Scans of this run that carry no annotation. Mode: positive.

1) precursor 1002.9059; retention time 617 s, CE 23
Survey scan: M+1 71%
184.0730:100
226.9518:24
731.6155:24
800.9483:13
556.4514:13
232.0073:12
359.2962:12
354.3824:12
708.6555:12
553.0358:11
531.1296:10

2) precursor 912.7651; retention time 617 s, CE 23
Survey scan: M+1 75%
618.5158:100
616.5013:97
602.5208:69
617.5111:66
615.4964:53
601.5159:48
184.0732:41
600.5051:30
604.5369:24
599.5032:19
603.5310:14
731.6151:11
202.0889:11
529.4992:8
279.2321:7
163.1486:6
524.0272:6
510.7680:6
111.9945:6

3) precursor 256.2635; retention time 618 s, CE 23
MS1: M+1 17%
256.2632:100

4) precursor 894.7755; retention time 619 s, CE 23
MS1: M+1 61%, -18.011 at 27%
493.3879:100
603.5305:55
577.5181:54
102.1279:37
613.4830:27
579.5306:21
575.5010:20
615.5002:19
595.4902:18
509.3853:18
705.6365:16
601.7469:15
491.3738:15
207.9978:15
227.1291:14
599.5080:14
689.3939:13
859.7474:13
602.5228:13
230.0496:13
673.8453:12
154.0696:11
135.1264:11

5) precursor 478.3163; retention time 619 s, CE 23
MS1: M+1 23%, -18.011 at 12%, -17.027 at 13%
345.2143:100
460.2496:93
59.9305:90
152.9257:83
308.2850:79

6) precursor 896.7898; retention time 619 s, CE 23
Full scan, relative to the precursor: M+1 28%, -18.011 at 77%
615.4979:100
277.2164:21
613.4830:21
603.5330:20
617.5130:20
601.5179:11
295.2273:11
351.2526:10
615.5600:6
339.2884:6
616.4971:5
600.5060:4
528.4412:3

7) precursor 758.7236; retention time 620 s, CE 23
299.0617:100
503.1071:81
429.0885:73
184.0734:45
355.0699:41
281.0516:36
415.0365:33
504.1089:31
359.0277:25
221.0842:22
430.0894:21
300.0621:17
239.0954:17
758.7346:13
502.4964:12
716.6287:11
264.2694:11
295.1029:10
356.0722:9
225.0429:9
167.0555:8
282.0512:8
202.0658:6
416.0381:6
360.0307:6
341.0194:5
725.1324:5
241.2559:5

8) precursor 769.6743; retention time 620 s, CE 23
769.6747:100
229.0016:3
449.2932:2
435.2772:2
281.1055:1
213.0063:1
297.1019:1
197.0124:1
519.3712:1

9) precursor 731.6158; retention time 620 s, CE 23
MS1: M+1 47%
731.6153:100

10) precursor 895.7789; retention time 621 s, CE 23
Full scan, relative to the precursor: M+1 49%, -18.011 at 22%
615.4985:100
613.4810:94
601.5168:79
277.2152:63
599.5016:24
578.5218:21
603.5369:20
604.5384:18
207.9983:17
102.1281:15
494.3898:15
492.3729:14
272.1704:14
658.8208:12
275.2005:12
119.0314:12
283.8527:11
343.2531:11
594.6448:11
572.8467:11
98.8533:10

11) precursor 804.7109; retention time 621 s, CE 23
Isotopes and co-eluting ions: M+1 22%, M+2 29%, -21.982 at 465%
787.6818:100
531.4037:70
643.5662:66
577.5205:50
505.3869:42
102.1278:26
301.8684:20
229.9667:19
364.2530:18
181.8315:18
507.3621:18
193.1214:18
201.0262:18
240.9432:17
357.1719:17
456.0954:17

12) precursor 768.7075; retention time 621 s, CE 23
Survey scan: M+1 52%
184.0736:100
102.1277:97
88.1121:93
753.8091:87
138.9902:84
229.0026:82
153.8244:66

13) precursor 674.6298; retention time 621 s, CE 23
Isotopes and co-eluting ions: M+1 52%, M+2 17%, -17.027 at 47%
89.0598:100
202.0890:96
660.6086:90
133.0860:77
177.1123:65
205.1231:60
308.1064:50
93.0707:47
141.1424:46

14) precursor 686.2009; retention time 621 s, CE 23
643.5868:100
431.0865:100
644.5892:70
429.0891:52
357.0673:38
391.3067:35
625.5759:33
430.0892:33
361.0263:32
355.0699:29
356.0696:21
626.5807:16
686.2037:15
360.0295:15
359.0298:14
239.0950:14
153.0036:12
171.0141:11
225.0424:10
343.0163:9
373.2946:9
392.3086:8
112.8634:8
167.0559:8
389.2900:8
295.1034:8
668.6317:7
408.3015:7

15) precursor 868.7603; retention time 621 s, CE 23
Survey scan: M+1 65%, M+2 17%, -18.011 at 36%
507.4407:100
577.5201:96
535.4712:71
102.1278:62
493.3888:61
551.5011:51
495.4037:51
369.3003:46
732.6221:39
397.3316:39
249.9809:27
294.1114:23
167.1953:22
640.5007:21
101.8665:20

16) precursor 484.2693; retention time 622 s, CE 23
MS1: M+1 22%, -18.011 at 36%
484.2750:100
399.1763:28
209.1178:20
133.0859:18
467.3586:18
89.0598:12
472.0540:10
437.1542:10
231.2882:10
73.0047:10
251.0129:10
360.8510:10
80.8716:10
59.9248:9
315.6684:9
263.9355:9
194.0046:8

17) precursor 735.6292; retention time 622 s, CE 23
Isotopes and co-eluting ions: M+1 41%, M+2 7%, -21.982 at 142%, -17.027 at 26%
735.6321:100
679.5658:57
623.5015:51
453.3932:19
202.0888:19
409.2748:17
184.0740:13
172.9553:12
154.0479:11
193.0784:10
307.1701:10
149.9656:9
140.1421:9
163.8231:9
233.0334:9

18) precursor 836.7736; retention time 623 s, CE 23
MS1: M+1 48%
102.1276:100

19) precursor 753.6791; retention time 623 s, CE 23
454.3969:100
564.5066:97
536.4749:95
453.3933:87
735.7416:81
592.5376:55
535.4720:40
508.4417:33
507.4421:27
563.5032:23
591.5334:13
102.1280:10
243.2653:8
544.3250:7
436.7173:6
126.9316:6
168.9623:6

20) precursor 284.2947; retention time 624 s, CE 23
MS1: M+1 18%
284.2946:100

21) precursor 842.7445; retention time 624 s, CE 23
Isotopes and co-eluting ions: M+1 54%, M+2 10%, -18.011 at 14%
509.4202:100
607.5668:39
657.5828:18
184.0737:15
537.4548:11
481.3904:9
757.6357:8
495.4047:7

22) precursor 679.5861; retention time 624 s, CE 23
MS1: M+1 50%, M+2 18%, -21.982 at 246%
679.5786:100
623.5031:29
409.2730:10
353.2116:6
567.4420:6
297.1489:3
623.5673:2
219.2208:2
278.3033:1
511.2413:1
596.4402:1
410.0767:1
209.0076:1
417.9489:1

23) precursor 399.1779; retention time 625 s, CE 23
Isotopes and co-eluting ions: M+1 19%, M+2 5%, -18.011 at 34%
399.1778:100
134.1177:2
116.1070:1
381.3553:1
380.3530:1
57.0699:1
127.1118:1
96.9480:1

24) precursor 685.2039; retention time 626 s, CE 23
430.0891:100
643.5877:80
429.0886:54
356.0698:26
355.0701:26
359.0285:21
625.5756:20
391.3068:20
360.0285:17
685.2034:12
239.0950:11
221.0841:7
341.0175:7
342.0203:7
295.1031:5
389.2906:5
240.0973:5
88.1120:4
296.1058:4
225.0429:4
407.3008:4
605.2021:4
89.1255:4
71.9670:4
155.0733:4
145.9477:4
166.0123:3
518.9600:3

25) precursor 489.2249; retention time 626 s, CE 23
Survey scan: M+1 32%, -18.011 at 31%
489.2254:100
433.2487:5
377.1880:4
115.0136:2
57.9387:2
195.7784:2
393.4727:2
136.8454:2

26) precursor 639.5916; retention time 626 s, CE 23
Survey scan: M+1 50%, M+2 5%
405.3212:100
639.5916:81
387.3101:16
167.0192:7
185.0297:6
151.0241:5
403.3054:5
169.0348:4

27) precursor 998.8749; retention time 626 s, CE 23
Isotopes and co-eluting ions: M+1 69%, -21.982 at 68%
130.0247:100
196.2100:99

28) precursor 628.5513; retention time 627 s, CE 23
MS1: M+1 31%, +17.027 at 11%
280.2643:100
280.1871:95
288.1046:94
83.9004:78

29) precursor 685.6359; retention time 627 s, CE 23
430.0894:100
643.5876:94
429.0883:65
431.0866:51
355.0702:41
356.0705:38
359.0285:34
391.3064:25
360.0295:23
685.6410:21
239.0952:21
357.0673:19
625.5765:17
361.0261:11
221.0852:10
240.0953:10
341.0175:10
342.0182:10
225.0427:9
389.2915:8
295.1027:8
299.0619:8
202.0656:6
296.1033:6
226.0413:4
281.0522:4
644.5891:4
117.9862:4

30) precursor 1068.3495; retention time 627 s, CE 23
295.1031:100
239.0948:81
221.0841:71
369.1219:62
225.0427:41
299.0609:33
281.0504:18
355.0704:15
149.0447:15
313.1129:15
167.0556:10
227.0226:9
679.3882:8
831.5715:7
229.7585:6

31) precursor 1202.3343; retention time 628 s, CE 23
355.0699:100
429.0886:66
299.0617:62
221.0843:46
356.0703:40
239.0948:40
359.0286:38
430.0882:34
281.0507:29
149.0449:23
225.0429:23
295.1034:20
415.0361:17
503.1069:16
300.0618:16
504.1078:13
360.0293:12
416.0367:11
341.0179:11
167.0556:9
222.0842:7
369.1219:7
285.0094:6
489.0553:6
240.0964:5
400.9874:5
282.0530:5
370.1237:4

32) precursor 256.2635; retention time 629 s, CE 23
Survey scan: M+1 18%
256.2632:100

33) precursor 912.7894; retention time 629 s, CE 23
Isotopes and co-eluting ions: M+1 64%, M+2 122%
723.6128:100
751.6451:61
695.5819:49
453.3938:39
425.3628:33
481.4250:22
667.5510:21
397.3311:20
615.5001:9
102.1279:9
639.5180:8
184.0736:8
912.7771:7
369.3009:6
599.5044:6
255.2328:5
509.4561:5
601.5157:4
541.4452:3
751.5593:3

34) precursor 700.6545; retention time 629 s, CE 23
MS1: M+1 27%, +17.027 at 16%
644.5897:100
658.6058:76
686.6360:24
640.5947:23
626.5768:22
392.3083:11
643.5873:9
391.3062:6
464.3322:5
644.5221:5
644.6549:5
668.6273:5
171.0140:5
645.5892:4
116.1540:4
641.3772:4
577.3456:4
89.9520:4
148.9487:3

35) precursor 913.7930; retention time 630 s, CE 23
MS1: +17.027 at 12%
724.6161:100
752.6477:79
696.5847:46
426.3656:25
723.6125:24
668.5532:24
453.3940:23
425.3610:21
454.3967:21
751.6426:21
482.4285:19
695.5814:18
397.3316:16
481.4244:16
913.7828:16
398.3352:15
615.4985:12
599.5039:10
617.5135:9
640.5256:8
369.3005:8
616.5016:8
661.4537:7
184.0735:7
677.4861:7
577.3586:6
600.5076:6
601.5164:6

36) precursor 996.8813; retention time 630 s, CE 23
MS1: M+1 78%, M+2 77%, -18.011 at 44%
202.0658:100
659.4535:64
207.9436:60
194.1535:59
133.8203:54
172.0173:48

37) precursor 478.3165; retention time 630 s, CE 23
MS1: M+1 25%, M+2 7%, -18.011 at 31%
202.0657:100
202.1685:73
111.1153:70
219.2464:65
90.0121:64
158.9184:60
71.9835:60
108.9889:58
362.9713:55

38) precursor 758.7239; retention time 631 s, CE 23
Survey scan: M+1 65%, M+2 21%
299.0617:100
503.1068:84
429.0890:66
355.0699:48
184.0731:42
281.0506:41
504.1081:38
430.0890:28
415.0369:26
359.0286:19
300.0625:19
221.0850:18
239.0952:16
716.6289:15
416.0368:10
341.0192:10
360.0300:10
295.1036:10
356.0689:8
369.1234:8
282.0522:7
225.0430:7
706.1008:5
167.0548:5
516.7113:5
307.8608:5
178.8747:5
301.7859:4

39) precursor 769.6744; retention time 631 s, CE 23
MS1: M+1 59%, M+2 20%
769.6796:100
229.0011:3
449.2933:2
281.1060:1
213.0064:1
435.2780:1
297.1012:1
202.0888:1
214.9863:1
267.0905:1
451.2740:1
197.0116:1
519.3716:1

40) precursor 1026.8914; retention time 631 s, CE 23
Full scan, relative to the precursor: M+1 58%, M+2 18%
202.0888:100
202.0657:80
242.0727:61
431.4923:53
350.8502:52
351.0892:51
214.8885:49
465.9948:48
422.2140:48
389.1814:46
191.1186:44

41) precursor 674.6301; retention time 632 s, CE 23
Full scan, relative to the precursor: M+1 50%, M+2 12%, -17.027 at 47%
660.6091:100
133.0859:95
202.0889:89
89.0598:72
642.5969:67
205.9668:52
142.0829:51

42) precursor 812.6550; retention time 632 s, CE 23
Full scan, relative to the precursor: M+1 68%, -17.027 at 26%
207.9980:100
102.1277:40
184.0734:24
605.5501:18
627.5347:16
725.5042:13
369.3482:10
146.0369:10
103.1314:9
489.0807:9
367.0435:9
253.7483:9
139.9013:9
189.1917:8
358.8732:8

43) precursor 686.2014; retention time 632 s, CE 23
643.5867:100
431.0866:81
644.5900:61
429.0887:42
430.0892:40
391.3060:30
357.0670:26
355.0695:25
625.5749:22
361.0262:20
359.0294:17
686.2025:15
626.5806:14
356.0712:11
239.0949:10
389.2905:9
360.0277:8
341.0174:8
221.0840:7
392.3092:6
295.1027:6
171.0141:6
342.0181:6
557.2583:5
195.1164:5
297.1016:5
141.0807:5
231.7614:4

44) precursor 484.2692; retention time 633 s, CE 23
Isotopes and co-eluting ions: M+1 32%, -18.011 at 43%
484.2752:100
399.1780:30
209.1175:28
89.0597:22
133.0862:22
467.3562:21
202.0890:16
81.8694:11
399.8176:10

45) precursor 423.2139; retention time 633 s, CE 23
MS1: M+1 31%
423.2139:100
89.0597:6
384.2881:3
177.1122:2
154.8070:2
133.0855:2
360.9955:2
230.9026:2
273.0421:2
353.0894:2

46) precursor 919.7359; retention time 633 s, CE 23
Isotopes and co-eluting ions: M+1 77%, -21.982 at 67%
919.7369:100
603.5344:2
602.5209:2
639.4941:2
601.5176:1
637.4799:1
619.5219:1
303.2323:1
604.5366:1
620.5330:1
321.2397:1
102.1277:1
781.2272:1
657.6420:1
319.2239:1
477.8120:1
440.8003:1
103.0992:1

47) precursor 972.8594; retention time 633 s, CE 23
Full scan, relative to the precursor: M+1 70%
102.1276:100
529.4953:56
184.0729:49
397.3304:40
817.7253:39
789.6972:32
799.7141:9
645.5825:9
943.8369:8
919.7016:8
154.8305:7
127.1237:7
562.7272:7
580.5206:7
527.7044:7
147.9835:7
333.2566:6
360.2012:6

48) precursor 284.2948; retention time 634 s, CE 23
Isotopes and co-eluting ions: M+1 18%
284.2945:100

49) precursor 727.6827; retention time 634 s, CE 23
643.5869:100
685.6326:30
625.5776:23
538.4929:17
102.1278:16
391.3061:15
510.4600:11
644.5899:10
454.3967:9
482.4265:9
481.4258:8
537.4875:7
667.6221:7
566.5248:6
426.3658:6
468.4125:6
453.3938:6
425.3628:5
509.4576:5
171.0148:4
188.1620:4
407.3025:4
530.3231:3
389.2901:3

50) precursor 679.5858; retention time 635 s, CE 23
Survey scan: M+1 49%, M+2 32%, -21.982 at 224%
679.5829:100
623.5015:14
241.0854:7
353.2111:5
297.1487:4
311.2002:3
409.2732:2
620.5275:2
143.0586:1
228.1130:1
391.2637:1
128.9675:1

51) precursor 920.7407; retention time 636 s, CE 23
920.7391:100
603.5341:49
605.5505:9
601.5175:9
885.7885:4
102.1276:3
603.5967:3

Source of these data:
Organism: Homo sapiens
Instrument: Thermo Orbitrap Exploris 240
Material: cultured fibroblast cells
Time: 72 hours post infection
Treatment: HCMV infection (TB40/E-GFP)
Strain: HFF-hTERT fibroblasts
Run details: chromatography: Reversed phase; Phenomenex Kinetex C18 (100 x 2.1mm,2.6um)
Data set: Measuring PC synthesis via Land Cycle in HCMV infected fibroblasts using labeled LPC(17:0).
